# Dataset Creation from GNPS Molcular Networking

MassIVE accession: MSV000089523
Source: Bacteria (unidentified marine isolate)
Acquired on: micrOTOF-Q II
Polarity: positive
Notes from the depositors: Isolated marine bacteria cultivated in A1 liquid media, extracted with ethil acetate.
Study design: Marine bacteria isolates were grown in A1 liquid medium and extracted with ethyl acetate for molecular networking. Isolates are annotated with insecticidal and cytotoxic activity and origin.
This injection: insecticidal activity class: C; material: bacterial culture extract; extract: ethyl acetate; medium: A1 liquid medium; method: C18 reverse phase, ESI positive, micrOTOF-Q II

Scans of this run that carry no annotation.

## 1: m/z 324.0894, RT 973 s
m/z 91.050 intensiteit 2339
m/z 98.032 intensiteit 2222
m/z 99.071 intensiteit 2047
m/z 104.042 intensiteit 1989
m/z 105.060 intensiteit 5967
m/z 106.063 intensiteit 1989
m/z 113.089 intensiteit 2632
m/z 116.053 intensiteit 2632
m/z 129.065 intensiteit 2106
m/z 132.050 intensiteit 3684
m/z 133.066 intensiteit 3101
m/z 169.045 intensiteit 2222
m/z 260.072 intensiteit 4971
m/z 266.085 intensiteit 2397
m/z 272.162 intensiteit 2222
m/z 273.146 intensiteit 2164
m/z 275.101 intensiteit 1871
m/z 277.114 intensiteit 4270
m/z 278.117 intensiteit 4971
m/z 289.160 intensiteit 3101
m/z 291.101 intensiteit 2397
m/z 291.202 intensiteit 4385
m/z 292.903 intensiteit 2749
m/z 294.155 intensiteit 1989
m/z 295.056 intensiteit 1989
m/z 296.086 intensiteit 5146
m/z 298.152 intensiteit 2866
m/z 300.261 intensiteit 2047
m/z 303.891 intensiteit 1930
m/z 305.034 intensiteit 1871
m/z 305.191 intensiteit 2106
m/z 305.957 intensiteit 2983
m/z 306.160 intensiteit 3215
m/z 308.136 intensiteit 10000
m/z 322.096 intensiteit 5029
m/z 322.179 intensiteit 2749

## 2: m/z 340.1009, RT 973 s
m/z 91.046 intensiteit 687
m/z 103.044 intensiteit 570
m/z 106.034 intensiteit 609
m/z 107.085 intensiteit 570
m/z 109.025 intensiteit 660
m/z 115.042 intensiteit 660
m/z 145.020 intensiteit 557
m/z 160.085 intensiteit 648
m/z 163.029 intensiteit 635
m/z 182.060 intensiteit 764
m/z 261.084 intensiteit 3381
m/z 262.100 intensiteit 1567
m/z 275.095 intensiteit 984
m/z 276.105 intensiteit 10000
m/z 277.109 intensiteit 5713
m/z 278.086 intensiteit 4636
m/z 279.084 intensiteit 1982
m/z 289.223 intensiteit 660
m/z 291.193 intensiteit 557
m/z 293.107 intensiteit 8965
m/z 294.121 intensiteit 2551
m/z 295.111 intensiteit 699
m/z 295.179 intensiteit 609
m/z 297.059 intensiteit 829
m/z 297.166 intensiteit 622
m/z 303.195 intensiteit 1140
m/z 305.035 intensiteit 596
m/z 307.198 intensiteit 803
m/z 317.206 intensiteit 583
m/z 321.118 intensiteit 557
m/z 321.245 intensiteit 972
m/z 322.111 intensiteit 1309
m/z 323.203 intensiteit 1062
m/z 324.181 intensiteit 557
m/z 326.090 intensiteit 674
m/z 338.122 intensiteit 881

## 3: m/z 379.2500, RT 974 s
m/z 105.066 intensiteit 2355
m/z 107.089 intensiteit 2773
m/z 128.062 intensiteit 1451
m/z 143.081 intensiteit 1677
m/z 146.058 intensiteit 1677
m/z 217.116 intensiteit 1420
m/z 218.003 intensiteit 1968
m/z 269.209 intensiteit 3354
m/z 270.204 intensiteit 1420
m/z 271.165 intensiteit 2355
m/z 279.103 intensiteit 2032
m/z 281.028 intensiteit 1646
m/z 285.178 intensiteit 1420
m/z 286.067 intensiteit 1646
m/z 287.202 intensiteit 2290
m/z 295.205 intensiteit 2517
m/z 296.203 intensiteit 1581
m/z 307.096 intensiteit 2323
m/z 308.094 intensiteit 2903
m/z 309.105 intensiteit 1871
m/z 310.153 intensiteit 2225
m/z 312.110 intensiteit 2000
m/z 318.051 intensiteit 1871
m/z 320.128 intensiteit 2710
m/z 323.209 intensiteit 1613
m/z 325.221 intensiteit 3162
m/z 331.230 intensiteit 1871
m/z 333.125 intensiteit 1516
m/z 334.175 intensiteit 1936
m/z 341.224 intensiteit 4839
m/z 343.233 intensiteit 2969
m/z 347.184 intensiteit 1484
m/z 359.224 intensiteit 3774
m/z 361.236 intensiteit 10000
m/z 362.123 intensiteit 2097
m/z 377.153 intensiteit 1903

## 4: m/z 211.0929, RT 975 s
m/z 113.041 intensiteit 282
m/z 114.041 intensiteit 236
m/z 115.054 intensiteit 10000
m/z 116.054 intensiteit 1257
m/z 139.053 intensiteit 648
m/z 140.050 intensiteit 3062
m/z 141.054 intensiteit 940
m/z 142.064 intensiteit 689
m/z 167.063 intensiteit 413
m/z 168.070 intensiteit 693
m/z 169.077 intensiteit 1445
m/z 193.078 intensiteit 314
m/z 211.095 intensiteit 687

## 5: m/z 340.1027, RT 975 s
m/z 107.080 intensiteit 402
m/z 116.067 intensiteit 475
m/z 121.104 intensiteit 420
m/z 122.029 intensiteit 475
m/z 123.015 intensiteit 465
m/z 131.074 intensiteit 730
m/z 133.064 intensiteit 420
m/z 145.061 intensiteit 593
m/z 173.053 intensiteit 693
m/z 246.047 intensiteit 602
m/z 247.064 intensiteit 593
m/z 260.066 intensiteit 465
m/z 261.082 intensiteit 2025
m/z 262.091 intensiteit 1925
m/z 263.070 intensiteit 456
m/z 274.090 intensiteit 620
m/z 276.106 intensiteit 8447
m/z 277.102 intensiteit 2135
m/z 278.087 intensiteit 4033
m/z 279.085 intensiteit 1523
m/z 281.018 intensiteit 493
m/z 293.108 intensiteit 10000
m/z 294.116 intensiteit 2491
m/z 295.100 intensiteit 803
m/z 300.876 intensiteit 493
m/z 303.177 intensiteit 648
m/z 306.105 intensiteit 456
m/z 320.146 intensiteit 465
m/z 321.222 intensiteit 529
m/z 322.100 intensiteit 447
m/z 323.082 intensiteit 493
m/z 331.179 intensiteit 511
m/z 338.046 intensiteit 703
m/z 338.131 intensiteit 675
m/z 338.211 intensiteit 420
m/z 340.101 intensiteit 1313

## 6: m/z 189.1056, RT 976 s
m/z 91.049 intensiteit 2952
m/z 92.045 intensiteit 2556
m/z 104.046 intensiteit 8413
m/z 105.035 intensiteit 2952
m/z 106.042 intensiteit 8062
m/z 107.056 intensiteit 1895
m/z 115.107 intensiteit 485
m/z 117.054 intensiteit 8633
m/z 118.065 intensiteit 6958
m/z 119.067 intensiteit 5200
m/z 121.076 intensiteit 1542
m/z 124.053 intensiteit 1763
m/z 128.059 intensiteit 1366
m/z 130.880 intensiteit 396
m/z 135.027 intensiteit 352
m/z 142.067 intensiteit 1630
m/z 145.073 intensiteit 10000
m/z 147.081 intensiteit 837
m/z 174.079 intensiteit 2070

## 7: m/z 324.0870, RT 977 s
m/z 99.033 intensiteit 3999
m/z 103.068 intensiteit 5873
m/z 105.032 intensiteit 10000
m/z 107.094 intensiteit 5624
m/z 108.071 intensiteit 4374
m/z 109.037 intensiteit 5249
m/z 109.076 intensiteit 4498
m/z 117.053 intensiteit 5000
m/z 123.092 intensiteit 5750
m/z 125.073 intensiteit 5999
m/z 142.066 intensiteit 4498
m/z 145.109 intensiteit 5122
m/z 191.071 intensiteit 4250
m/z 204.076 intensiteit 6623
m/z 206.069 intensiteit 4498
m/z 236.039 intensiteit 4123
m/z 256.035 intensiteit 4747
m/z 259.199 intensiteit 6497
m/z 260.064 intensiteit 7997
m/z 263.201 intensiteit 5873
m/z 265.046 intensiteit 3874
m/z 275.007 intensiteit 4498
m/z 276.082 intensiteit 3623
m/z 278.156 intensiteit 4374
m/z 281.032 intensiteit 5375
m/z 283.041 intensiteit 8748
m/z 287.155 intensiteit 3999
m/z 290.022 intensiteit 5624
m/z 294.180 intensiteit 5249
m/z 300.062 intensiteit 4123
m/z 304.041 intensiteit 5497
m/z 306.265 intensiteit 6623
m/z 307.128 intensiteit 4250
m/z 308.140 intensiteit 5624
m/z 309.120 intensiteit 6248
m/z 322.142 intensiteit 4123

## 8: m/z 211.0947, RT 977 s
m/z 113.038 intensiteit 355
m/z 114.041 intensiteit 348
m/z 115.055 intensiteit 10000
m/z 116.055 intensiteit 1385
m/z 117.057 intensiteit 248
m/z 139.054 intensiteit 806
m/z 140.050 intensiteit 4194
m/z 141.056 intensiteit 1111
m/z 142.063 intensiteit 833
m/z 166.062 intensiteit 326
m/z 167.063 intensiteit 650
m/z 168.070 intensiteit 1022
m/z 169.078 intensiteit 2135
m/z 170.081 intensiteit 255
m/z 192.072 intensiteit 260
m/z 193.080 intensiteit 407
m/z 211.094 intensiteit 1009

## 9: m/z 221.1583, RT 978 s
m/z 91.047 intensiteit 4968
m/z 95.064 intensiteit 1484
m/z 97.063 intensiteit 1613
m/z 98.016 intensiteit 839
m/z 103.045 intensiteit 1742
m/z 105.067 intensiteit 10000
m/z 108.063 intensiteit 2323
m/z 109.076 intensiteit 3936
m/z 111.033 intensiteit 2581
m/z 119.086 intensiteit 5288
m/z 121.069 intensiteit 3354
m/z 123.051 intensiteit 1355
m/z 134.061 intensiteit 2773
m/z 135.098 intensiteit 2258
m/z 136.088 intensiteit 2323
m/z 144.106 intensiteit 1936

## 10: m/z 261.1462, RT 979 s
m/z 91.050 intensiteit 5494
m/z 101.038 intensiteit 5354
m/z 102.042 intensiteit 3664
m/z 103.018 intensiteit 10000
m/z 104.054 intensiteit 10000
m/z 115.046 intensiteit 6199
m/z 118.065 intensiteit 6199
m/z 124.034 intensiteit 4085
m/z 145.098 intensiteit 5494
m/z 170.070 intensiteit 8877
m/z 259.168 intensiteit 4509

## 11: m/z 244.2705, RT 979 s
m/z 91.046 intensiteit 593
m/z 102.042 intensiteit 2288
m/z 103.044 intensiteit 988
m/z 104.052 intensiteit 3918
m/z 105.038 intensiteit 675
m/z 114.049 intensiteit 683
m/z 115.055 intensiteit 10000
m/z 116.060 intensiteit 2485
m/z 117.056 intensiteit 4485
m/z 127.049 intensiteit 601
m/z 128.052 intensiteit 1226
m/z 130.046 intensiteit 3523
m/z 132.049 intensiteit 584
m/z 134.022 intensiteit 1202
m/z 140.052 intensiteit 1390
m/z 141.059 intensiteit 1465
m/z 142.065 intensiteit 2527
m/z 143.059 intensiteit 823
m/z 144.056 intensiteit 1531
m/z 145.057 intensiteit 3835
m/z 146.057 intensiteit 477
m/z 147.027 intensiteit 634
m/z 155.061 intensiteit 486
m/z 156.040 intensiteit 1004
m/z 158.052 intensiteit 601
m/z 159.077 intensiteit 1333
m/z 160.064 intensiteit 1243
m/z 161.029 intensiteit 601
m/z 169.051 intensiteit 584
m/z 172.081 intensiteit 732
m/z 173.084 intensiteit 494
m/z 187.100 intensiteit 675
m/z 198.055 intensiteit 675
m/z 204.048 intensiteit 732
m/z 212.070 intensiteit 1103
m/z 244.273 intensiteit 699

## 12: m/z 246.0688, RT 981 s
m/z 91.050 intensiteit 921
m/z 102.046 intensiteit 2487
m/z 103.053 intensiteit 1498
m/z 104.051 intensiteit 2386
m/z 105.058 intensiteit 561
m/z 113.031 intensiteit 505
m/z 114.052 intensiteit 644
m/z 115.053 intensiteit 10000
m/z 116.061 intensiteit 2664
m/z 117.057 intensiteit 3118
m/z 118.060 intensiteit 666
m/z 128.050 intensiteit 1376
m/z 129.063 intensiteit 1182
m/z 130.054 intensiteit 3857
m/z 131.057 intensiteit 516
m/z 132.059 intensiteit 538
m/z 134.023 intensiteit 1082
m/z 140.046 intensiteit 1143
m/z 141.057 intensiteit 2181
m/z 142.069 intensiteit 655
m/z 143.071 intensiteit 988
m/z 144.065 intensiteit 1005
m/z 145.059 intensiteit 3828
m/z 146.060 intensiteit 927
m/z 155.065 intensiteit 660
m/z 156.047 intensiteit 422
m/z 157.057 intensiteit 538
m/z 158.065 intensiteit 960
m/z 159.099 intensiteit 422
m/z 161.028 intensiteit 644
m/z 169.056 intensiteit 666
m/z 170.051 intensiteit 844
m/z 173.080 intensiteit 622
m/z 198.054 intensiteit 660
m/z 204.048 intensiteit 561
m/z 244.262 intensiteit 433

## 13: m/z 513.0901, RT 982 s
m/z 93.073 intensiteit 1032
m/z 99.076 intensiteit 1182
m/z 105.065 intensiteit 1351
m/z 109.110 intensiteit 994
m/z 127.069 intensiteit 900
m/z 141.065 intensiteit 900
m/z 144.081 intensiteit 975
m/z 261.152 intensiteit 2289
m/z 263.264 intensiteit 1032
m/z 268.041 intensiteit 5684
m/z 272.046 intensiteit 975
m/z 272.126 intensiteit 1238
m/z 281.112 intensiteit 957
m/z 286.129 intensiteit 2026
m/z 291.080 intensiteit 900
m/z 307.088 intensiteit 1163
m/z 309.079 intensiteit 1632
m/z 310.104 intensiteit 919
m/z 315.046 intensiteit 1351
m/z 330.108 intensiteit 1332
m/z 331.098 intensiteit 975
m/z 334.104 intensiteit 975
m/z 339.288 intensiteit 10000
m/z 340.297 intensiteit 2271
m/z 358.161 intensiteit 900
m/z 368.171 intensiteit 1388
m/z 382.162 intensiteit 1201
m/z 384.120 intensiteit 1032
m/z 390.132 intensiteit 1182
m/z 439.137 intensiteit 900
m/z 477.284 intensiteit 1050
m/z 479.122 intensiteit 1201
m/z 493.261 intensiteit 1295
m/z 510.216 intensiteit 1088
m/z 511.185 intensiteit 1238
m/z 511.337 intensiteit 1295

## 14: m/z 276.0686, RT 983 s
m/z 92.045 intensiteit 230
m/z 102.042 intensiteit 294
m/z 103.054 intensiteit 431
m/z 104.047 intensiteit 226
m/z 106.070 intensiteit 328
m/z 108.048 intensiteit 264
m/z 111.077 intensiteit 209
m/z 115.054 intensiteit 580
m/z 116.053 intensiteit 179
m/z 117.067 intensiteit 320
m/z 118.069 intensiteit 303
m/z 121.002 intensiteit 256
m/z 128.048 intensiteit 235
m/z 130.062 intensiteit 1122
m/z 131.065 intensiteit 162
m/z 140.054 intensiteit 363
m/z 143.056 intensiteit 183
m/z 144.055 intensiteit 183
m/z 145.046 intensiteit 162
m/z 146.062 intensiteit 397
m/z 148.027 intensiteit 188
m/z 160.053 intensiteit 213
m/z 170.084 intensiteit 183
m/z 185.052 intensiteit 311
m/z 186.062 intensiteit 192
m/z 245.048 intensiteit 286
m/z 245.112 intensiteit 230
m/z 257.120 intensiteit 188
m/z 258.066 intensiteit 183
m/z 259.043 intensiteit 409
m/z 260.055 intensiteit 397
m/z 260.232 intensiteit 166
m/z 261.048 intensiteit 1279
m/z 262.051 intensiteit 269
m/z 274.070 intensiteit 175
m/z 276.067 intensiteit 10000

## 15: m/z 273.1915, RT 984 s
m/z 55.935 intensiteit 2261
m/z 90.036 intensiteit 3835
m/z 105.073 intensiteit 10000
m/z 106.059 intensiteit 2261
m/z 109.071 intensiteit 2739
m/z 111.113 intensiteit 1986
m/z 113.114 intensiteit 2054
m/z 115.052 intensiteit 4863
m/z 116.054 intensiteit 2944
m/z 116.884 intensiteit 2192
m/z 117.066 intensiteit 2534
m/z 120.040 intensiteit 3767
m/z 121.047 intensiteit 7124
m/z 126.050 intensiteit 1713
m/z 128.059 intensiteit 2808
m/z 130.059 intensiteit 4453
m/z 132.058 intensiteit 1370
m/z 133.098 intensiteit 2192
m/z 134.031 intensiteit 2123
m/z 135.019 intensiteit 2123
m/z 137.110 intensiteit 3494
m/z 139.159 intensiteit 2397
m/z 140.043 intensiteit 4863
m/z 153.039 intensiteit 4177
m/z 169.073 intensiteit 2876
m/z 227.161 intensiteit 2329
m/z 244.123 intensiteit 2876
m/z 245.045 intensiteit 2876
m/z 256.090 intensiteit 3494
m/z 257.090 intensiteit 2671
m/z 258.040 intensiteit 4590
m/z 258.133 intensiteit 2534
m/z 260.108 intensiteit 3013
m/z 261.054 intensiteit 7192
m/z 270.847 intensiteit 1849
m/z 271.082 intensiteit 1438

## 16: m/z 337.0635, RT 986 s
m/z 103.000 intensiteit 346
m/z 103.050 intensiteit 312
m/z 107.044 intensiteit 473
m/z 116.055 intensiteit 1528
m/z 120.079 intensiteit 312
m/z 122.054 intensiteit 448
m/z 129.116 intensiteit 363
m/z 130.060 intensiteit 743
m/z 131.121 intensiteit 388
m/z 133.026 intensiteit 388
m/z 136.023 intensiteit 625
m/z 139.059 intensiteit 439
m/z 144.046 intensiteit 3438
m/z 145.059 intensiteit 583
m/z 147.052 intensiteit 507
m/z 152.055 intensiteit 498
m/z 157.079 intensiteit 363
m/z 168.076 intensiteit 405
m/z 249.094 intensiteit 380
m/z 260.020 intensiteit 372
m/z 263.140 intensiteit 422
m/z 268.074 intensiteit 1418
m/z 271.069 intensiteit 482
m/z 272.993 intensiteit 600
m/z 274.200 intensiteit 464
m/z 276.071 intensiteit 963
m/z 277.105 intensiteit 363
m/z 280.087 intensiteit 1985
m/z 280.197 intensiteit 388
m/z 286.110 intensiteit 422
m/z 309.042 intensiteit 380
m/z 318.266 intensiteit 338
m/z 319.196 intensiteit 507
m/z 321.091 intensiteit 380
m/z 335.169 intensiteit 431
m/z 337.066 intensiteit 10000

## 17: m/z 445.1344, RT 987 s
m/z 91.052 intensiteit 2932
m/z 100.071 intensiteit 4885
m/z 110.058 intensiteit 3391
m/z 130.059 intensiteit 2529
m/z 214.031 intensiteit 2815
m/z 250.136 intensiteit 2874
m/z 263.094 intensiteit 2759
m/z 266.074 intensiteit 2759
m/z 269.089 intensiteit 2471
m/z 277.059 intensiteit 2815
m/z 283.063 intensiteit 2932
m/z 284.129 intensiteit 3047
m/z 293.184 intensiteit 3965
m/z 300.123 intensiteit 2759
m/z 303.198 intensiteit 3794
m/z 305.112 intensiteit 4712
m/z 316.145 intensiteit 4080
m/z 336.131 intensiteit 2471
m/z 344.149 intensiteit 2700
m/z 345.101 intensiteit 2932
m/z 346.069 intensiteit 10000
m/z 359.106 intensiteit 2471
m/z 370.130 intensiteit 3276
m/z 383.113 intensiteit 2932
m/z 384.205 intensiteit 3103
m/z 386.161 intensiteit 3447
m/z 387.092 intensiteit 4885
m/z 388.112 intensiteit 2529
m/z 389.835 intensiteit 2644
m/z 394.316 intensiteit 4541
m/z 395.403 intensiteit 2700
m/z 396.057 intensiteit 2759
m/z 402.213 intensiteit 2759
m/z 427.193 intensiteit 3909
m/z 429.291 intensiteit 3447
m/z 443.281 intensiteit 8794

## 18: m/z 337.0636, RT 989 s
m/z 93.026 intensiteit 203
m/z 94.031 intensiteit 308
m/z 97.932 intensiteit 220
m/z 101.054 intensiteit 236
m/z 103.035 intensiteit 253
m/z 104.062 intensiteit 423
m/z 105.079 intensiteit 302
m/z 108.081 intensiteit 247
m/z 109.008 intensiteit 275
m/z 116.049 intensiteit 3887
m/z 117.048 intensiteit 214
m/z 119.084 intensiteit 220
m/z 123.001 intensiteit 203
m/z 134.055 intensiteit 291
m/z 144.043 intensiteit 4185
m/z 145.051 intensiteit 923
m/z 146.003 intensiteit 225
m/z 148.020 intensiteit 220
m/z 149.031 intensiteit 764
m/z 149.996 intensiteit 247
m/z 158.028 intensiteit 280
m/z 165.026 intensiteit 242
m/z 169.104 intensiteit 247
m/z 170.051 intensiteit 225
m/z 245.108 intensiteit 225
m/z 250.045 intensiteit 264
m/z 263.070 intensiteit 319
m/z 264.203 intensiteit 258
m/z 268.088 intensiteit 901
m/z 280.091 intensiteit 1451
m/z 287.203 intensiteit 214
m/z 289.190 intensiteit 297
m/z 291.150 intensiteit 286
m/z 300.119 intensiteit 264
m/z 320.038 intensiteit 209
m/z 337.068 intensiteit 10000

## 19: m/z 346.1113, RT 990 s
m/z 91.052 intensiteit 252
m/z 103.062 intensiteit 222
m/z 105.056 intensiteit 375
m/z 109.109 intensiteit 232
m/z 115.052 intensiteit 212
m/z 125.098 intensiteit 252
m/z 128.053 intensiteit 237
m/z 134.047 intensiteit 222
m/z 253.053 intensiteit 257
m/z 254.096 intensiteit 365
m/z 255.098 intensiteit 311
m/z 256.107 intensiteit 444
m/z 271.103 intensiteit 415
m/z 272.099 intensiteit 696
m/z 281.046 intensiteit 1046
m/z 283.060 intensiteit 444
m/z 284.096 intensiteit 370
m/z 285.026 intensiteit 267
m/z 285.108 intensiteit 385
m/z 286.045 intensiteit 721
m/z 287.059 intensiteit 444
m/z 287.171 intensiteit 237
m/z 296.026 intensiteit 217
m/z 299.078 intensiteit 469
m/z 300.087 intensiteit 296
m/z 300.169 intensiteit 390
m/z 301.057 intensiteit 395
m/z 302.135 intensiteit 385
m/z 311.061 intensiteit 1145
m/z 313.067 intensiteit 222
m/z 314.053 intensiteit 370
m/z 328.099 intensiteit 10000
m/z 329.100 intensiteit 2078
m/z 330.090 intensiteit 395
m/z 331.069 intensiteit 356
m/z 344.115 intensiteit 296

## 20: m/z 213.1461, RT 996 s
m/z 88.031 intensiteit 656
m/z 91.049 intensiteit 1859
m/z 93.061 intensiteit 687
m/z 94.061 intensiteit 1344
m/z 98.053 intensiteit 891
m/z 103.056 intensiteit 516
m/z 105.068 intensiteit 641
m/z 107.020 intensiteit 234
m/z 108.135 intensiteit 266
m/z 109.081 intensiteit 828
m/z 110.036 intensiteit 1016
m/z 114.089 intensiteit 2656
m/z 115.056 intensiteit 10000
m/z 116.056 intensiteit 3999
m/z 117.071 intensiteit 734
m/z 118.071 intensiteit 750
m/z 119.064 intensiteit 750
m/z 121.074 intensiteit 2203
m/z 127.053 intensiteit 750
m/z 128.056 intensiteit 1907
m/z 129.059 intensiteit 1422
m/z 130.064 intensiteit 641
m/z 135.092 intensiteit 1141
m/z 136.098 intensiteit 719
m/z 140.046 intensiteit 2141
m/z 141.053 intensiteit 344
m/z 142.073 intensiteit 750
m/z 146.183 intensiteit 312
m/z 153.097 intensiteit 875
m/z 155.066 intensiteit 453
m/z 155.166 intensiteit 562
m/z 168.061 intensiteit 469
m/z 169.078 intensiteit 1375
m/z 183.158 intensiteit 609
m/z 194.084 intensiteit 609

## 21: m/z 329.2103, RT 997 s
m/z 91.061 intensiteit 3126
m/z 100.019 intensiteit 3305
m/z 105.061 intensiteit 5984
m/z 109.061 intensiteit 9292
m/z 113.063 intensiteit 5089
m/z 116.053 intensiteit 3572
m/z 119.083 intensiteit 6074
m/z 121.063 intensiteit 8576
m/z 128.053 intensiteit 4288
m/z 131.079 intensiteit 4198
m/z 133.099 intensiteit 3305
m/z 141.110 intensiteit 3840
m/z 146.052 intensiteit 2858
m/z 249.201 intensiteit 3393
m/z 255.092 intensiteit 4556
m/z 265.990 intensiteit 2947
m/z 267.089 intensiteit 2858
m/z 271.158 intensiteit 4019
m/z 279.148 intensiteit 2858
m/z 281.138 intensiteit 5626
m/z 282.102 intensiteit 2858
m/z 283.187 intensiteit 4109
m/z 285.099 intensiteit 6074
m/z 285.194 intensiteit 3572
m/z 286.001 intensiteit 3126
m/z 287.123 intensiteit 3661
m/z 295.080 intensiteit 4821
m/z 297.994 intensiteit 3037
m/z 301.081 intensiteit 3305
m/z 311.070 intensiteit 3840
m/z 311.188 intensiteit 7323
m/z 312.098 intensiteit 3126
m/z 313.113 intensiteit 3930
m/z 314.069 intensiteit 4109
m/z 319.007 intensiteit 2947
m/z 327.177 intensiteit 10000

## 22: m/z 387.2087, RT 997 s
m/z 99.049 intensiteit 2489
m/z 106.067 intensiteit 2879
m/z 107.075 intensiteit 3707
m/z 117.066 intensiteit 2196
m/z 119.088 intensiteit 2489
m/z 129.058 intensiteit 3806
m/z 130.056 intensiteit 3172
m/z 132.104 intensiteit 2049
m/z 148.087 intensiteit 2489
m/z 254.079 intensiteit 2196
m/z 257.036 intensiteit 2244
m/z 258.965 intensiteit 2097
m/z 274.104 intensiteit 2439
m/z 279.109 intensiteit 3268
m/z 298.102 intensiteit 2830
m/z 302.103 intensiteit 2097
m/z 303.097 intensiteit 4194
m/z 304.122 intensiteit 2975
m/z 306.123 intensiteit 3121
m/z 309.046 intensiteit 2489
m/z 313.100 intensiteit 4293
m/z 315.234 intensiteit 2342
m/z 317.091 intensiteit 2390
m/z 321.050 intensiteit 3758
m/z 326.142 intensiteit 2342
m/z 328.044 intensiteit 2439
m/z 332.239 intensiteit 3561
m/z 339.166 intensiteit 2097
m/z 343.047 intensiteit 9414
m/z 344.059 intensiteit 10000
m/z 351.238 intensiteit 2927
m/z 367.217 intensiteit 2196
m/z 369.180 intensiteit 5025
m/z 371.278 intensiteit 2439
m/z 383.726 intensiteit 2293
m/z 385.233 intensiteit 8879

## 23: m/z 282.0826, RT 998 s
m/z 91.052 intensiteit 1685
m/z 94.062 intensiteit 2263
m/z 97.973 intensiteit 1105
m/z 103.045 intensiteit 1316
m/z 105.030 intensiteit 1947
m/z 107.054 intensiteit 2421
m/z 108.039 intensiteit 3210
m/z 109.044 intensiteit 2947
m/z 109.111 intensiteit 1895
m/z 114.111 intensiteit 579
m/z 120.080 intensiteit 1685
m/z 121.037 intensiteit 1526
m/z 123.072 intensiteit 1578
m/z 125.016 intensiteit 1526
m/z 125.065 intensiteit 1473
m/z 133.926 intensiteit 2683
m/z 135.073 intensiteit 2000
m/z 145.056 intensiteit 1526
m/z 162.039 intensiteit 1737
m/z 179.075 intensiteit 2000
m/z 214.029 intensiteit 1578
m/z 251.112 intensiteit 2316
m/z 255.084 intensiteit 2211
m/z 261.997 intensiteit 1895
m/z 262.249 intensiteit 1053
m/z 265.043 intensiteit 2791
m/z 265.267 intensiteit 1421
m/z 266.128 intensiteit 3000
m/z 268.256 intensiteit 1685
m/z 278.090 intensiteit 421
m/z 280.172 intensiteit 1526
m/z 282.086 intensiteit 10000

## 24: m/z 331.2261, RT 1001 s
m/z 92.057 intensiteit 4719
m/z 101.053 intensiteit 5171
m/z 105.035 intensiteit 8091
m/z 106.067 intensiteit 6069
m/z 116.100 intensiteit 5732
m/z 129.049 intensiteit 4495
m/z 130.068 intensiteit 9888
m/z 132.089 intensiteit 4832
m/z 185.066 intensiteit 7192
m/z 246.111 intensiteit 5396
m/z 255.078 intensiteit 6968
m/z 257.035 intensiteit 4832
m/z 260.096 intensiteit 7642
m/z 269.196 intensiteit 3933
m/z 270.141 intensiteit 4495
m/z 271.098 intensiteit 4719
m/z 272.090 intensiteit 6069
m/z 277.046 intensiteit 4045
m/z 278.124 intensiteit 3933
m/z 282.124 intensiteit 5059
m/z 283.179 intensiteit 7305
m/z 284.108 intensiteit 5059
m/z 285.215 intensiteit 10000
m/z 291.078 intensiteit 5059
m/z 294.230 intensiteit 4158
m/z 295.128 intensiteit 4832
m/z 296.212 intensiteit 4607
m/z 297.165 intensiteit 5396
m/z 300.093 intensiteit 6182
m/z 302.149 intensiteit 4719
m/z 305.093 intensiteit 3933
m/z 311.157 intensiteit 4270
m/z 313.074 intensiteit 4832
m/z 315.087 intensiteit 7754
m/z 318.055 intensiteit 6743
m/z 329.164 intensiteit 7866

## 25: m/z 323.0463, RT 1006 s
m/z 89.035 intensiteit 766
m/z 104.046 intensiteit 1103
m/z 105.034 intensiteit 1159
m/z 109.013 intensiteit 710
m/z 110.088 intensiteit 841
m/z 111.092 intensiteit 673
m/z 113.022 intensiteit 841
m/z 116.050 intensiteit 8972
m/z 117.056 intensiteit 1795
m/z 117.966 intensiteit 972
m/z 123.116 intensiteit 823
m/z 127.034 intensiteit 972
m/z 136.017 intensiteit 3141
m/z 136.104 intensiteit 897
m/z 144.043 intensiteit 10000
m/z 145.047 intensiteit 729
m/z 152.148 intensiteit 916
m/z 153.065 intensiteit 916
m/z 180.007 intensiteit 860
m/z 219.109 intensiteit 766
m/z 261.191 intensiteit 748
m/z 265.171 intensiteit 1196
m/z 276.066 intensiteit 1253
m/z 278.201 intensiteit 673
m/z 284.081 intensiteit 691
m/z 293.177 intensiteit 691
m/z 294.028 intensiteit 766
m/z 294.147 intensiteit 897
m/z 297.147 intensiteit 729
m/z 303.210 intensiteit 1121
m/z 304.100 intensiteit 1421
m/z 305.075 intensiteit 991
m/z 305.178 intensiteit 1271
m/z 307.075 intensiteit 991
m/z 307.182 intensiteit 2599
m/z 321.148 intensiteit 804

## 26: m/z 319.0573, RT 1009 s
m/z 105.067 intensiteit 4253
m/z 108.055 intensiteit 3465
m/z 109.099 intensiteit 2992
m/z 110.057 intensiteit 3386
m/z 110.112 intensiteit 3622
m/z 110.994 intensiteit 2755
m/z 116.048 intensiteit 2363
m/z 117.054 intensiteit 3780
m/z 120.083 intensiteit 3544
m/z 121.069 intensiteit 4726
m/z 125.065 intensiteit 2598
m/z 130.073 intensiteit 4095
m/z 168.108 intensiteit 2913
m/z 218.054 intensiteit 4253
m/z 222.082 intensiteit 3071
m/z 255.990 intensiteit 3228
m/z 263.050 intensiteit 4174
m/z 265.188 intensiteit 4805
m/z 270.122 intensiteit 2992
m/z 271.094 intensiteit 6299
m/z 272.169 intensiteit 2677
m/z 273.178 intensiteit 7875
m/z 274.141 intensiteit 2677
m/z 275.196 intensiteit 3780
m/z 277.127 intensiteit 2834
m/z 279.203 intensiteit 2519
m/z 283.172 intensiteit 10000
m/z 284.159 intensiteit 2755
m/z 291.095 intensiteit 2755
m/z 300.079 intensiteit 7245
m/z 301.212 intensiteit 3938
m/z 302.208 intensiteit 7245
m/z 303.059 intensiteit 3149
m/z 303.150 intensiteit 7793
m/z 304.135 intensiteit 3149
m/z 317.115 intensiteit 3859

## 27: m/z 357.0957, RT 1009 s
m/z 104.081 intensiteit 193
m/z 106.071 intensiteit 205
m/z 115.043 intensiteit 176
m/z 130.064 intensiteit 184
m/z 155.117 intensiteit 159
m/z 254.168 intensiteit 176
m/z 263.090 intensiteit 180
m/z 264.117 intensiteit 163
m/z 270.044 intensiteit 172
m/z 273.122 intensiteit 201
m/z 278.088 intensiteit 172
m/z 280.112 intensiteit 172
m/z 283.046 intensiteit 478
m/z 284.041 intensiteit 193
m/z 291.083 intensiteit 180
m/z 293.184 intensiteit 180
m/z 295.135 intensiteit 289
m/z 297.090 intensiteit 331
m/z 298.055 intensiteit 1068
m/z 298.171 intensiteit 188
m/z 305.246 intensiteit 222
m/z 308.028 intensiteit 188
m/z 310.030 intensiteit 247
m/z 311.111 intensiteit 272
m/z 316.109 intensiteit 335
m/z 317.098 intensiteit 205
m/z 319.048 intensiteit 230
m/z 319.158 intensiteit 168
m/z 326.044 intensiteit 729
m/z 327.053 intensiteit 310
m/z 339.185 intensiteit 168
m/z 341.069 intensiteit 344
m/z 342.074 intensiteit 1031
m/z 343.178 intensiteit 176
m/z 355.183 intensiteit 699
m/z 357.097 intensiteit 10000

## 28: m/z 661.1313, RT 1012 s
m/z 130.033 intensiteit 370
m/z 195.087 intensiteit 370
m/z 263.101 intensiteit 378
m/z 276.085 intensiteit 370
m/z 296.123 intensiteit 426
m/z 313.260 intensiteit 391
m/z 317.118 intensiteit 622
m/z 319.058 intensiteit 10000
m/z 320.069 intensiteit 2090
m/z 321.051 intensiteit 594
m/z 323.141 intensiteit 370
m/z 329.069 intensiteit 461
m/z 332.138 intensiteit 699
m/z 349.195 intensiteit 461
m/z 351.132 intensiteit 335
m/z 353.172 intensiteit 405
m/z 360.092 intensiteit 776
m/z 365.066 intensiteit 8867
m/z 366.069 intensiteit 908
m/z 369.139 intensiteit 433
m/z 374.315 intensiteit 335
m/z 385.146 intensiteit 363
m/z 387.205 intensiteit 559
m/z 388.292 intensiteit 370
m/z 389.221 intensiteit 978
m/z 389.342 intensiteit 405
m/z 405.192 intensiteit 370
m/z 406.090 intensiteit 405
m/z 452.117 intensiteit 363
m/z 461.237 intensiteit 378
m/z 462.151 intensiteit 342
m/z 544.182 intensiteit 342
m/z 631.202 intensiteit 384
m/z 645.317 intensiteit 384
m/z 658.339 intensiteit 363
m/z 659.266 intensiteit 859

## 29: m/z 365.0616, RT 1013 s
m/z 91.052 intensiteit 1759
m/z 99.076 intensiteit 2076
m/z 105.068 intensiteit 2776
m/z 109.103 intensiteit 2288
m/z 112.084 intensiteit 1017
m/z 117.083 intensiteit 932
m/z 119.088 intensiteit 1716
m/z 130.062 intensiteit 1674
m/z 137.059 intensiteit 911
m/z 138.106 intensiteit 975
m/z 144.082 intensiteit 2522
m/z 257.112 intensiteit 911
m/z 263.104 intensiteit 890
m/z 267.216 intensiteit 1780
m/z 268.138 intensiteit 4365
m/z 271.206 intensiteit 1165
m/z 275.102 intensiteit 1250
m/z 285.218 intensiteit 1165
m/z 295.209 intensiteit 1504
m/z 297.191 intensiteit 1293
m/z 301.059 intensiteit 975
m/z 301.202 intensiteit 1483
m/z 302.002 intensiteit 953
m/z 305.144 intensiteit 953
m/z 308.066 intensiteit 1144
m/z 311.212 intensiteit 953
m/z 313.220 intensiteit 7373
m/z 318.102 intensiteit 1038
m/z 320.120 intensiteit 1250
m/z 329.192 intensiteit 975
m/z 331.231 intensiteit 10000
m/z 336.147 intensiteit 932
m/z 347.240 intensiteit 953
m/z 349.233 intensiteit 2246
m/z 363.091 intensiteit 2352
m/z 363.366 intensiteit 1060

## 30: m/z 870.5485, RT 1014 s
m/z 276.122 intensiteit 4529
m/z 277.161 intensiteit 6226
m/z 292.137 intensiteit 4529
m/z 294.186 intensiteit 4622
m/z 327.235 intensiteit 4529
m/z 328.194 intensiteit 4622
m/z 341.208 intensiteit 6602
m/z 346.206 intensiteit 5000
m/z 347.223 intensiteit 7358
m/z 348.194 intensiteit 6318
m/z 361.255 intensiteit 4812
m/z 368.233 intensiteit 4150
m/z 375.223 intensiteit 6699
m/z 381.027 intensiteit 5283
m/z 394.154 intensiteit 4905
m/z 405.269 intensiteit 5190
m/z 429.263 intensiteit 5566
m/z 430.278 intensiteit 5942
m/z 450.137 intensiteit 4150
m/z 458.245 intensiteit 8115
m/z 469.137 intensiteit 5376
m/z 470.121 intensiteit 5283
m/z 483.306 intensiteit 4150
m/z 487.208 intensiteit 4150
m/z 508.307 intensiteit 4246
m/z 513.298 intensiteit 6416
m/z 517.290 intensiteit 4150
m/z 530.329 intensiteit 7832
m/z 531.325 intensiteit 5190
m/z 533.232 intensiteit 6509
m/z 581.345 intensiteit 4150
m/z 828.347 intensiteit 4341
m/z 843.556 intensiteit 10000
m/z 846.285 intensiteit 4529
m/z 855.518 intensiteit 6318
m/z 870.543 intensiteit 8115
